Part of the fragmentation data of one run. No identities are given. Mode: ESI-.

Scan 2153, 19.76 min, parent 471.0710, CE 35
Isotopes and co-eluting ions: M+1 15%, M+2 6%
S (50-100%): m/z 425.002
M (15-50%): m/z 364.705, 387.005
W (0-15%): m/z 244.901, 262.942, 304.975, 410.371, 440.481

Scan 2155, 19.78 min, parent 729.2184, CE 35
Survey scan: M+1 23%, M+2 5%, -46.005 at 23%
S (50-100%): m/z 385.207, 609.209
M (15-50%): m/z 387.558, 709.253

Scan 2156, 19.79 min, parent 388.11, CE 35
S (50-100%): m/z 161.051, 342.011
M (15-50%): m/z 161.997, 340.991
W (0-15%): m/z 178.922, 180.022, 284.216, 324.297, 328.224

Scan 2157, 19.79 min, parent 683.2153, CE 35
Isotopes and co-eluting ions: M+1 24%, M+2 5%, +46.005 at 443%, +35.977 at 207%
S (50-100%): m/z 340.984, 623.003
M (15-50%): m/z 280.695, 468.409, 604.874

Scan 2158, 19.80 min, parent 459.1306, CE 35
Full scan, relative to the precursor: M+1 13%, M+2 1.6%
S (50-100%): m/z 364.901, 414.282
M (15-50%): m/z 410.776, 412.478, 442.248
W (0-15%): m/z 193.009

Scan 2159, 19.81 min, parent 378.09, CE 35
S (50-100%): m/z 160.973, 162.094
M (15-50%): m/z 180.072
W (0-15%): m/z 142.977, 262.987, 264.086, 274.302, 318.081, 334.132, 341.942

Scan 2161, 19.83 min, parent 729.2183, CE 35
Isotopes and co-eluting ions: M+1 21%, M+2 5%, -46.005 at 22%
S (50-100%): m/z 373.890, 387.378
M (15-50%): m/z 385.151, 669.228
W (0-15%): m/z 386.362, 550.962, 685.339

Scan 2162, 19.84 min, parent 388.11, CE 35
S (50-100%): m/z 161.035, 161.966, 342.042
M (15-50%): m/z 341.240
W (0-15%): m/z 179.008, 180.083, 263.906, 352.326, 369.248, 370.114

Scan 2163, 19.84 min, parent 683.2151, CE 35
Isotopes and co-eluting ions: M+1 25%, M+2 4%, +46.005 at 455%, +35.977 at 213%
S (50-100%): m/z 340.942
M (15-50%): m/z 516.613, 622.955, 647.175

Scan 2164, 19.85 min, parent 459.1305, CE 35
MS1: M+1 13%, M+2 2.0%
S (50-100%): m/z 203.108, 365.991, 399.136
M (15-50%): m/z 262.856, 265.190, 349.426, 354.926, 400.127, 401.465, 413.931

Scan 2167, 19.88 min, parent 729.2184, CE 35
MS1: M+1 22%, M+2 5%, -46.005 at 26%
S (50-100%): m/z 387.939, 670.144
M (15-50%): m/z 384.985, 567.308

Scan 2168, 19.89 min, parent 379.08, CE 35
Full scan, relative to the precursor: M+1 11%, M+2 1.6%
S (50-100%): m/z 161.022
M (15-50%): m/z 161.925, 178.908
W (0-15%): m/z 142.976, 162.970, 179.977, 263.095, 280.916, 340.990, 342.968

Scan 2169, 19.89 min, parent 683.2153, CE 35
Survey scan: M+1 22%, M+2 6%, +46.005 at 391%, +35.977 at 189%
S (50-100%): m/z 340.873
M (15-50%): m/z 251.956, 565.284, 605.388, 622.711, 637.022, 639.030
W (0-15%): m/z 503.266, 639.908

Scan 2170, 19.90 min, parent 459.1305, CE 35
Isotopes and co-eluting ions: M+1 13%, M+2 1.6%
S (50-100%): m/z 365.377, 366.212, 413.447
M (15-50%): m/z 160.907, 163.122, 301.067, 342.910, 414.395, 441.806, 450.733

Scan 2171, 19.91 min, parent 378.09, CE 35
S (50-100%): m/z 161.038, 162.048
M (15-50%): m/z 178.939, 180.075
W (0-15%): m/z 112.944, 133.121, 263.017, 281.997, 342.214, 359.989

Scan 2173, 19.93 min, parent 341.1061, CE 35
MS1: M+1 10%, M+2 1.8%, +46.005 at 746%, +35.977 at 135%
S (50-100%): m/z 161.013
M (15-50%): m/z 179.080
W (0-15%): m/z 100.966, 143.138, 211.049, 277.980, 281.036, 291.068, 295.118, 323.287

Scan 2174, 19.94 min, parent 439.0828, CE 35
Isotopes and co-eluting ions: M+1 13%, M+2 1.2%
S (50-100%): m/z 259.087, 393.250, 395.044
M (15-50%): m/z 143.067, 161.180, 253.000, 333.078, 380.972
W (0-15%): m/z 341.002, 379.135

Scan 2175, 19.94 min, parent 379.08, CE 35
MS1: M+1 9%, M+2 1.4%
S (50-100%): m/z 160.905
M (15-50%): m/z 179.004
W (0-15%): m/z 143.121, 162.032, 163.084, 179.945, 262.729, 281.025, 341.051

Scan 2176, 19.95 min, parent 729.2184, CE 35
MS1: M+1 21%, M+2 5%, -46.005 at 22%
S (50-100%): m/z 712.290
M (15-50%): m/z 387.859, 500.964, 669.194
W (0-15%): m/z 670.041

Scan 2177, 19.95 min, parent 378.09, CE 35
S (50-100%): m/z 160.914, 161.996
M (15-50%): m/z 179.171, 180.018, 263.814
W (0-15%): m/z 118.961, 143.006, 148.982, 324.181, 342.063

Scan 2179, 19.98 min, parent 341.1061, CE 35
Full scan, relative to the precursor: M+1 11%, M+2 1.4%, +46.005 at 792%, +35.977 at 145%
S (50-100%): m/z 161.035
M (15-50%): m/z 178.869
W (0-15%): m/z 140.116, 142.970, 210.933, 251.099, 254.858, 271.035, 295.208, 305.272

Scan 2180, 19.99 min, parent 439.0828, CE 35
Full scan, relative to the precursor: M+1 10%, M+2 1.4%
S (50-100%): m/z 378.975, 393.136
M (15-50%): m/z 161.158, 179.182, 319.055, 392.455, 395.161, 420.864
W (0-15%): m/z 285.078, 335.240

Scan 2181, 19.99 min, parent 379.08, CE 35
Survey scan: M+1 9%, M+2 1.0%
S (50-100%): m/z 160.938
M (15-50%): m/z 178.975
W (0-15%): m/z 142.897, 162.011, 162.912, 180.051, 263.085, 280.852, 341.089, 342.025

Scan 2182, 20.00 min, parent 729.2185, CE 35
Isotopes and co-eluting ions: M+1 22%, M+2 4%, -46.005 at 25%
S (50-100%): m/z 677.654
M (15-50%): m/z 388.266

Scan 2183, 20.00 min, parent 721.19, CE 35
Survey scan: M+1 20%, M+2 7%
S (50-100%): m/z 379.179, 457.076, 549.780, 559.024
M (15-50%): m/z 384.743, 400.173, 633.637

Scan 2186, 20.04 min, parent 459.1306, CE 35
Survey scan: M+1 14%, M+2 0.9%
S (50-100%): m/z 161.010, 412.129, 413.184, 441.149
M (15-50%): m/z 179.094, 342.823, 365.190, 383.064, 398.864, 411.207

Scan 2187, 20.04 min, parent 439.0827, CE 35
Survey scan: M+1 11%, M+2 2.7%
S (50-100%): m/z 161.060, 378.959, 394.907
M (15-50%): m/z 178.929, 319.141, 330.975, 333.258, 421.337
W (0-15%): m/z 393.049, 394.006

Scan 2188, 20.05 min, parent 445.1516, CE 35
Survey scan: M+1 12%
S (50-100%): m/z 160.933, 340.969
M (15-50%): m/z 178.940
W (0-15%): m/z 262.275, 263.203, 280.961, 398.987

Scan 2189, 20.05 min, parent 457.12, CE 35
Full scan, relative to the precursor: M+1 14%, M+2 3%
S (50-100%): m/z 160.965, 365.172, 411.142
M (15-50%): m/z 179.037, 305.150, 413.115
W (0-15%): m/z 245.061, 340.808, 347.366, 414.182

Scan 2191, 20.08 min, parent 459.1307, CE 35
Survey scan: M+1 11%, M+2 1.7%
S (50-100%): m/z 161.054, 162.134, 366.221, 412.067, 413.291
M (15-50%): m/z 178.968, 179.937, 341.034, 368.173, 398.166

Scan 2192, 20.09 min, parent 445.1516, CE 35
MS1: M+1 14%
S (50-100%): m/z 160.970
M (15-50%): m/z 179.005, 341.191
W (0-15%): m/z 142.995, 357.309

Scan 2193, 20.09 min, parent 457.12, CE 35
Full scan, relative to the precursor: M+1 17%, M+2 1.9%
S (50-100%): m/z 160.937, 411.227
M (15-50%): m/z 178.961, 365.108
W (0-15%): m/z 245.107, 262.784, 305.190, 347.239, 351.030, 413.275

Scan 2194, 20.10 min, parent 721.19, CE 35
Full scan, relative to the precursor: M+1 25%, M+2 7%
S (50-100%): m/z 549.550, 703.927
M (15-50%): m/z 339.130, 379.017, 703.239

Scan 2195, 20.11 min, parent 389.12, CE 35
S (50-100%): m/z 342.858
M (15-50%): m/z 160.940, 162.987
W (0-15%): m/z 143.094, 161.991, 325.240, 340.905, 371.041, 378.773

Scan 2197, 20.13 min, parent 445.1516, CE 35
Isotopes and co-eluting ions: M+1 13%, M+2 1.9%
S (50-100%): m/z 160.974, 341.055
M (15-50%): m/z 179.007
W (0-15%): m/z 262.863, 280.925, 323.185, 338.837

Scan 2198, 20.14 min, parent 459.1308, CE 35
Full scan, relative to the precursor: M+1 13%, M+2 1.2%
S (50-100%): m/z 161.125, 412.096, 413.078
M (15-50%): m/z 162.183, 179.177, 306.216, 342.145, 366.095, 399.269, 441.267

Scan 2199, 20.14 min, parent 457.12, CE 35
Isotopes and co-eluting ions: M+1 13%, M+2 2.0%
S (50-100%): m/z 161.033, 411.152
M (15-50%): m/z 178.968, 341.038, 365.053
W (0-15%): m/z 305.267, 351.127, 366.254, 397.253, 413.301

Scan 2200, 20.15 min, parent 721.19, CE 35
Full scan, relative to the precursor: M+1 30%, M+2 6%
S (50-100%): m/z 379.242
M (15-50%): m/z 454.342, 644.977

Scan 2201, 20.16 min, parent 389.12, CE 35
S (50-100%): m/z 342.933
M (15-50%): m/z 160.909, 162.950, 341.066
W (0-15%): m/z 162.009, 180.002, 180.964, 282.713, 321.144, 342.144

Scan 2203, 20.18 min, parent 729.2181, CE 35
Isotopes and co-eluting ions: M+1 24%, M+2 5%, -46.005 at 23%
S (50-100%): m/z 282.899, 385.166, 386.086, 669.172
M (15-50%): m/z 386.811, 611.208

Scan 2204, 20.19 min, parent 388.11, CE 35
S (50-100%): m/z 160.950, 341.333, 342.090
M (15-50%): m/z 161.918
W (0-15%): m/z 178.990, 180.133, 286.345, 323.988, 358.300, 370.187

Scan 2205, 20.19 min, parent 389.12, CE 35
S (50-100%): m/z 163.038, 342.919
M (15-50%): m/z 160.944, 162.059
W (0-15%): m/z 179.037, 180.061, 282.693, 291.085, 341.018, 341.959

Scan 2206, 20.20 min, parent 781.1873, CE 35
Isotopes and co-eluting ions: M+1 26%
S (50-100%): m/z 579.643, 597.186, 683.553
M (15-50%): m/z 625.077, 661.378

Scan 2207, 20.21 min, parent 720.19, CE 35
S (50-100%): m/z 377.971, 557.977, 592.838, 621.506

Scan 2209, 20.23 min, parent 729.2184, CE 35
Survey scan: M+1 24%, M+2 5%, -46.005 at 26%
S (50-100%): m/z 326.105, 669.071
M (15-50%): m/z 384.941, 386.791

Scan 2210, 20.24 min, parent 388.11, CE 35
S (50-100%): m/z 341.972
M (15-50%): m/z 160.931, 161.936, 340.951
W (0-15%): m/z 160.168, 178.835, 180.015, 264.044, 280.841, 282.087

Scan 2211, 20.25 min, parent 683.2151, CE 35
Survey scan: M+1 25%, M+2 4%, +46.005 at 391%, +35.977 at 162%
S (50-100%): m/z 340.916, 379.211, 546.169, 623.170
M (15-50%): m/z 502.935, 605.072

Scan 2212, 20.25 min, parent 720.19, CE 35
S (50-100%): m/z 350.420, 378.020, 701.405
M (15-50%): m/z 502.243, 673.993, 683.474

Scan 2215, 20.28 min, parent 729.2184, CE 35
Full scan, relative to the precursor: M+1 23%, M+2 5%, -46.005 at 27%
S (50-100%): m/z 386.201
M (15-50%): m/z 389.109, 609.344, 668.935, 670.799
W (0-15%): m/z 610.890

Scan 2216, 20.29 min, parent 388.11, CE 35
S (50-100%): m/z 341.993
M (15-50%): m/z 160.965, 162.006, 178.934, 340.866
W (0-15%): m/z 244.048, 264.211, 296.014, 344.014, 370.287

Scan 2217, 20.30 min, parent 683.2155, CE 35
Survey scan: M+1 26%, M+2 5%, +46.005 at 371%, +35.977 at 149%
S (50-100%): m/z 341.083, 485.083, 636.287
M (15-50%): m/z 399.029, 620.795
W (0-15%): m/z 532.797, 553.195

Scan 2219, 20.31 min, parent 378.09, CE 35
S (50-100%): m/z 161.012, 161.979
M (15-50%): m/z 178.965, 180.034
W (0-15%): m/z 114.931, 124.887, 263.735, 282.233, 328.026, 342.036

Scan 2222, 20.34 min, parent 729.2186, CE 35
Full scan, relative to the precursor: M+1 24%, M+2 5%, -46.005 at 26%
S (50-100%): m/z 644.007, 694.550

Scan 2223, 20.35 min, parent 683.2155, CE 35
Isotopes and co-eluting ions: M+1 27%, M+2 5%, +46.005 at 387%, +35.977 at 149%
S (50-100%): m/z 323.134, 340.976, 622.819
M (15-50%): m/z 502.662

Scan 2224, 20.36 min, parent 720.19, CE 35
S (50-100%): m/z 548.793

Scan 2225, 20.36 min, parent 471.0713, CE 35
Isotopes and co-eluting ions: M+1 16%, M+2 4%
S (50-100%): m/z 424.994
W (0-15%): m/z 161.006, 244.747, 304.937, 347.093, 365.221, 387.105

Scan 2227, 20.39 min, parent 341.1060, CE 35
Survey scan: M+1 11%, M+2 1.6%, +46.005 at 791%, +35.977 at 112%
S (50-100%): m/z 161.004
M (15-50%): m/z 178.962
W (0-15%): m/z 119.066, 181.031, 248.919, 277.970, 295.359, 297.113, 305.151, 323.226

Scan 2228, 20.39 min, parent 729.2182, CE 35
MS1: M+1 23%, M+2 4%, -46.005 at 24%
S (50-100%): m/z 386.166, 669.230
M (15-50%): m/z 326.161, 598.284, 643.707

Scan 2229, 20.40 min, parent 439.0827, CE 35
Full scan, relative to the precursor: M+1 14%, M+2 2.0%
S (50-100%): m/z 160.995, 378.902, 395.214, 421.184
M (15-50%): m/z 179.017, 323.039, 333.051, 403.087
W (0-15%): m/z 305.028, 393.263

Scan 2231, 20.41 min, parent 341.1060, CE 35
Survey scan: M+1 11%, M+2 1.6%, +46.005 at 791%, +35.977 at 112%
S (50-100%): m/z 162.143
M (15-50%): m/z 161.133, 220.105, 245.997, 253.849, 298.049, 324.142
W (0-15%): m/z 126.134, 200.100, 228.267

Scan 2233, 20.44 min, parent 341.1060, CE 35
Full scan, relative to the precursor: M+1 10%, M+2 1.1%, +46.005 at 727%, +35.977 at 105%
S (50-100%): m/z 161.117
M (15-50%): m/z 178.879, 257.129, 295.188, 323.198
W (0-15%): m/z 113.025, 225.118, 236.970, 282.164, 305.285

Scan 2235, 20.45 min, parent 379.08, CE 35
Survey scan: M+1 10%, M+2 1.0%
S (50-100%): m/z 161.019
M (15-50%): m/z 178.949
W (0-15%): m/z 142.965, 162.066, 163.082, 262.330, 263.079, 280.940, 305.263, 341.091

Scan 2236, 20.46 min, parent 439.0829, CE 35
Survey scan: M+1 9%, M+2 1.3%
S (50-100%): m/z 160.982, 379.075
M (15-50%): m/z 179.104, 280.983, 340.891, 375.006, 393.014, 395.101, 421.143
W (0-15%): m/z 385.256

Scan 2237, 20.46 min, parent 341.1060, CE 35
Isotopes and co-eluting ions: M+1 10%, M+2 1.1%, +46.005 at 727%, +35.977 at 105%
S (50-100%): m/z 162.077
M (15-50%): m/z 246.080, 296.180, 298.270
W (0-15%): m/z 161.142, 194.865, 219.912, 238.077, 313.771, 323.189

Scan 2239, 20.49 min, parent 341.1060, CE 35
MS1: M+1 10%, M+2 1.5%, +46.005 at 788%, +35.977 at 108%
S (50-100%): m/z 160.980
M (15-50%): m/z 179.019
W (0-15%): m/z 97.001, 101.019, 248.783, 253.028, 262.827, 305.294, 323.093, 324.263

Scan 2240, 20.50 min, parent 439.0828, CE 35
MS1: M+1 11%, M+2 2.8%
S (50-100%): m/z 161.125, 379.070, 392.975, 395.174, 421.129
M (15-50%): m/z 178.893, 323.116, 333.086, 343.044
W (0-15%): m/z 142.878

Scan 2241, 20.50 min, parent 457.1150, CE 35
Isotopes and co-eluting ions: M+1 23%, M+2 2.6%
S (50-100%): m/z 411.199
M (15-50%): m/z 160.999, 365.184
W (0-15%): m/z 179.073, 245.130, 281.069, 347.153, 397.261, 412.682, 413.487

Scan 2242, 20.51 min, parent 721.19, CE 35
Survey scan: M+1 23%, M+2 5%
S (50-100%): m/z 379.239, 517.318, 585.569, 622.590, 624.994, 643.107
M (15-50%): m/z 674.983

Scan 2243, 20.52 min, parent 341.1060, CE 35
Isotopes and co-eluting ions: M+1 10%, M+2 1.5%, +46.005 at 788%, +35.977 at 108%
S (50-100%): m/z 161.021, 161.998
M (15-50%): m/z 118.874, 180.111, 240.930, 250.143, 297.828
W (0-15%): m/z 114.099, 209.863, 296.074

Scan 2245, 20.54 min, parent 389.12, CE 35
S (50-100%): m/z 342.991
M (15-50%): m/z 161.060, 162.010, 163.055
W (0-15%): m/z 178.903, 180.071, 181.043, 264.929, 340.863, 345.069

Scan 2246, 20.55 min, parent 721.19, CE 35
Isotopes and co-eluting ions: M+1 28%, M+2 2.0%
S (50-100%): m/z 712.745

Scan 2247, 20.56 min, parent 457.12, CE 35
S (50-100%): m/z 411.166
M (15-50%): m/z 161.108, 365.150, 413.227
W (0-15%): m/z 142.910, 178.938, 305.145, 340.880, 347.135, 366.112

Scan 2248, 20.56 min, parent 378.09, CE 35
S (50-100%): m/z 161.031, 162.004
M (15-50%): m/z 178.989, 179.921
W (0-15%): m/z 115.030, 143.873, 263.146, 263.870, 279.812, 349.738

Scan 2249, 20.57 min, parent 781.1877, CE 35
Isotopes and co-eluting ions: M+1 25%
S (50-100%): m/z 626.574, 675.218, 707.424

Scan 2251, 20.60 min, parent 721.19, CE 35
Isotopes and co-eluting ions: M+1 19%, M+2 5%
S (50-100%): m/z 472.360, 559.039, 625.076, 677.351

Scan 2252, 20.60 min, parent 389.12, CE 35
S (50-100%): m/z 342.966
M (15-50%): m/z 161.072, 162.964
W (0-15%): m/z 161.951, 178.963, 179.943, 181.198, 270.867, 340.735, 353.135

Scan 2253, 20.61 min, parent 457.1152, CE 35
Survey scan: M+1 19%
S (50-100%): m/z 411.202
M (15-50%): m/z 365.100
W (0-15%): m/z 161.007, 178.956, 275.183, 305.130, 341.216, 366.169, 412.154, 413.237

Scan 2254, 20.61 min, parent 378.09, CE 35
S (50-100%): m/z 161.045, 161.992, 179.044
M (15-50%): m/z 179.908
W (0-15%): m/z 114.944, 262.044, 263.186, 281.703, 340.924, 361.056

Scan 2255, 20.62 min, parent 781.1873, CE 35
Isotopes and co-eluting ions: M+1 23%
S (50-100%): m/z 523.043

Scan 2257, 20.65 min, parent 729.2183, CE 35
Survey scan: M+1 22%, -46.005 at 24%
S (50-100%): m/z 385.221, 387.386, 581.940
M (15-50%): m/z 222.140, 325.249, 609.235, 633.161

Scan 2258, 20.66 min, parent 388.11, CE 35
S (50-100%): m/z 341.927
M (15-50%): m/z 161.035, 161.991, 179.103
W (0-15%): m/z 180.015, 263.933, 280.783, 281.934, 340.795

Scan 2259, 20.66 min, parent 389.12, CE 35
S (50-100%): m/z 160.933, 343.104
M (15-50%): m/z 163.059, 342.309
W (0-15%): m/z 162.002, 179.061, 264.837, 341.005, 344.933, 371.234

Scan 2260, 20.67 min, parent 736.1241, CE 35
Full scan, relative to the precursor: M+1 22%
S (50-100%): m/z 676.215
M (15-50%): m/z 334.058, 394.105, 454.073
W (0-15%): m/z 273.871, 376.141, 406.169, 616.282

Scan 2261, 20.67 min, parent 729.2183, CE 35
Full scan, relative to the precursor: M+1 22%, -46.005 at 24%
S (50-100%): m/z 558.467, 608.333, 633.306, 668.062, 695.084

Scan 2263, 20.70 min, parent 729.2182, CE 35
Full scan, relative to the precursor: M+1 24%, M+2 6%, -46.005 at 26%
S (50-100%): m/z 385.939, 669.029, 710.983
M (15-50%): m/z 262.887, 325.318, 520.728, 643.510, 709.394

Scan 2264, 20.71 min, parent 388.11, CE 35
S (50-100%): m/z 160.919, 162.014, 341.310, 342.036
W (0-15%): m/z 144.011, 178.991, 179.888, 290.106, 370.039, 371.062

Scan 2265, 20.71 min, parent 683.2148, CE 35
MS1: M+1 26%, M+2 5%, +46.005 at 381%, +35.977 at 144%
S (50-100%): m/z 340.974
M (15-50%): m/z 510.377, 663.994
W (0-15%): m/z 507.023, 622.979, 644.970

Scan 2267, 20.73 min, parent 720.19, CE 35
S (50-100%): m/z 377.081, 599.961
M (15-50%): m/z 464.469, 581.391, 659.565

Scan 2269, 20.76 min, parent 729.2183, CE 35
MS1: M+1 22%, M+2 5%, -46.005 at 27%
S (50-100%): m/z 305.260, 578.940, 669.264, 708.102
M (15-50%): m/z 693.123

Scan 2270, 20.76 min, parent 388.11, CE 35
S (50-100%): m/z 161.035, 341.955
M (15-50%): m/z 162.000, 341.002
W (0-15%): m/z 179.094, 179.793, 299.942

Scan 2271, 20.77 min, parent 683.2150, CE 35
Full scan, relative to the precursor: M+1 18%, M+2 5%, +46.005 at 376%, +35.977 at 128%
S (50-100%): m/z 340.759, 664.162
M (15-50%): m/z 508.473, 603.377, 623.254

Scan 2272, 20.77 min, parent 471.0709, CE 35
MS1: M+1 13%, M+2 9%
S (50-100%): m/z 425.061
M (15-50%): m/z 364.719
W (0-15%): m/z 161.192, 244.857, 262.853, 305.047, 333.085, 350.878, 387.088, 424.418

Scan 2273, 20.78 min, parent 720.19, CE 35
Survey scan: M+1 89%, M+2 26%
S (50-100%): m/z 377.356
M (15-50%): m/z 309.163, 627.859

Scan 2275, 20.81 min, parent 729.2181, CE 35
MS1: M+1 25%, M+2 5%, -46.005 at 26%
S (50-100%): m/z 685.423, 712.372
M (15-50%): m/z 325.165, 328.279

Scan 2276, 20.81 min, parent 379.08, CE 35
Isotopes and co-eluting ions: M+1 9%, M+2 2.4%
S (50-100%): m/z 160.993
M (15-50%): m/z 178.930
W (0-15%): m/z 113.080, 143.048, 162.081, 180.006, 262.802, 280.759, 340.872, 360.959

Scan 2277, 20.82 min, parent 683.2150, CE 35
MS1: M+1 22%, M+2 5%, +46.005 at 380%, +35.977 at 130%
S (50-100%): m/z 604.954, 637.365
M (15-50%): m/z 464.006, 544.957, 665.088

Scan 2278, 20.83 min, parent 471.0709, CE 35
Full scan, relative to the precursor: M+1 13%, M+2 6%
S (50-100%): m/z 424.950
W (0-15%): m/z 245.123, 262.979, 275.080, 305.011, 342.279, 360.947, 387.139, 453.012

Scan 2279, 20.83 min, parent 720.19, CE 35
S (50-100%): m/z 673.783
M (15-50%): m/z 627.741

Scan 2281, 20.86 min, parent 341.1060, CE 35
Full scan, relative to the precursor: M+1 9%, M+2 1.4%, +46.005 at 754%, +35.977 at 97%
S (50-100%): m/z 161.090
M (15-50%): m/z 179.005, 295.084, 323.173
W (0-15%): m/z 143.062, 187.211, 249.086, 257.158, 270.154, 313.023

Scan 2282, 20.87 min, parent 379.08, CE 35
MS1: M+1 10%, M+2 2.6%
S (50-100%): m/z 161.045
M (15-50%): m/z 178.938
W (0-15%): m/z 142.977, 161.946, 263.912, 280.841, 319.048, 323.032, 333.270, 343.061

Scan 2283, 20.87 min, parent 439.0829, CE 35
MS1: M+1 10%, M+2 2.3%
S (50-100%): m/z 319.252, 379.069
M (15-50%): m/z 161.117, 364.276, 376.093, 393.255, 395.367, 396.105, 421.097
W (0-15%): m/z 277.255

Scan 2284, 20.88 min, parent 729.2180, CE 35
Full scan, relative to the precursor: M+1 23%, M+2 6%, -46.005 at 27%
S (50-100%): m/z 630.142, 669.956, 691.988
M (15-50%): m/z 386.857, 566.847, 709.447

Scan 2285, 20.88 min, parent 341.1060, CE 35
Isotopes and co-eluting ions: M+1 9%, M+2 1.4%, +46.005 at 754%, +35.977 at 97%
S (50-100%): m/z 180.048, 282.037, 296.135, 299.075
M (15-50%): m/z 160.924, 165.901, 205.225, 227.933
W (0-15%): m/z 138.887

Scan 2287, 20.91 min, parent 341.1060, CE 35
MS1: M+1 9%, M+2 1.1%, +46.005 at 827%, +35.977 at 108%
S (50-100%): m/z 161.014
W (0-15%): m/z 130.948, 143.055, 179.133, 246.913, 251.128, 261.199, 262.897, 295.124, 323.025

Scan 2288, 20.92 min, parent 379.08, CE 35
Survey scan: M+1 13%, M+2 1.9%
S (50-100%): m/z 161.041
M (15-50%): m/z 178.939
W (0-15%): m/z 142.955, 162.086, 163.068, 262.778, 319.142, 323.131, 332.965, 340.925

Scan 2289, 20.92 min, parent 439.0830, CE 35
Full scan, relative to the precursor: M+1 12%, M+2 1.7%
S (50-100%): m/z 379.146, 395.126, 396.250, 421.064
M (15-50%): m/z 277.033, 319.255, 323.222, 332.997, 378.331, 393.166

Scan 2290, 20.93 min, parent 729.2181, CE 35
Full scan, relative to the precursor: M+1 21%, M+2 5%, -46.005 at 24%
S (50-100%): m/z 581.645, 670.186
M (15-50%): m/z 711.636

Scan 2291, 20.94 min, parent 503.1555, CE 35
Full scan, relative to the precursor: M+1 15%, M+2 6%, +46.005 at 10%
S (50-100%): m/z 457.184
M (15-50%): m/z 161.040
W (0-15%): m/z 387.384, 443.330, 458.010, 459.127, 466.987

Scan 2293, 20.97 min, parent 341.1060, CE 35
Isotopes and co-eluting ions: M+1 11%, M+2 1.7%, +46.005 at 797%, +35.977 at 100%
S (50-100%): m/z 160.985
M (15-50%): m/z 179.030
W (0-15%): m/z 101.130, 142.855, 225.092, 265.291, 280.763, 295.202, 296.886, 323.070

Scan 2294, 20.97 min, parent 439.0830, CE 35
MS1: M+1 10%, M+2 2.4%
S (50-100%): m/z 270.255, 378.711, 395.179, 397.390, 421.413
M (15-50%): m/z 161.098, 323.022, 379.395, 393.014, 396.171

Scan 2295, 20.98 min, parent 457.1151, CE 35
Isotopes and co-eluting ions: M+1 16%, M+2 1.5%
S (50-100%): m/z 411.176
M (15-50%): m/z 161.037, 179.012, 365.179
W (0-15%): m/z 275.041, 305.250, 341.098, 347.064, 412.253, 413.214

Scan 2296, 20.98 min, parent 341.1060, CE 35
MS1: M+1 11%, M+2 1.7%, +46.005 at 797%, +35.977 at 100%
S (50-100%): m/z 161.075, 161.865, 323.843
M (15-50%): m/z 143.065, 225.909, 254.170, 299.193
W (0-15%): m/z 209.802, 280.217, 327.049

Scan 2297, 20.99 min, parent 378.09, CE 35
S (50-100%): m/z 161.008, 162.050
M (15-50%): m/z 178.959, 179.837, 359.966
W (0-15%): m/z 118.853, 144.130, 262.039, 281.977, 341.918

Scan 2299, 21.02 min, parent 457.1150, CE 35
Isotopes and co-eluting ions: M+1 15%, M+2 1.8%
S (50-100%): m/z 161.011, 411.170
M (15-50%): m/z 178.933, 365.278, 413.352
W (0-15%): m/z 262.914, 305.147, 341.107, 366.219, 397.283

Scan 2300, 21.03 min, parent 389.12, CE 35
S (50-100%): m/z 342.949
M (15-50%): m/z 160.993, 163.011
W (0-15%): m/z 162.078, 178.901, 180.834, 282.886, 325.133, 342.337, 370.998

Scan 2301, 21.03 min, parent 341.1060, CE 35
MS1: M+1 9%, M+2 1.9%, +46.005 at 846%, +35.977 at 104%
S (50-100%): m/z 228.198, 237.957, 297.781, 323.962
M (15-50%): m/z 161.847, 200.042, 253.786, 299.049, 306.896, 311.857

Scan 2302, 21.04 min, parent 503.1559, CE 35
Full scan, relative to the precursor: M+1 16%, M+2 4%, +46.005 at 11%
S (50-100%): m/z 457.152
M (15-50%): m/z 161.095
W (0-15%): m/z 205.022, 337.003, 354.986, 386.299, 440.056, 458.288, 459.226, 466.907

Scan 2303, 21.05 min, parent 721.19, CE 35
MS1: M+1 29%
S (50-100%): m/z 703.294
M (15-50%): m/z 274.897, 379.056, 529.040
W (0-15%): m/z 462.376

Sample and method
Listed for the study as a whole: food metagenome, blank sample
Instrument: LTQ-FT (Thermo Fisher Scientific)
This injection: organism: food metagenome; food: Liquid milk
Project: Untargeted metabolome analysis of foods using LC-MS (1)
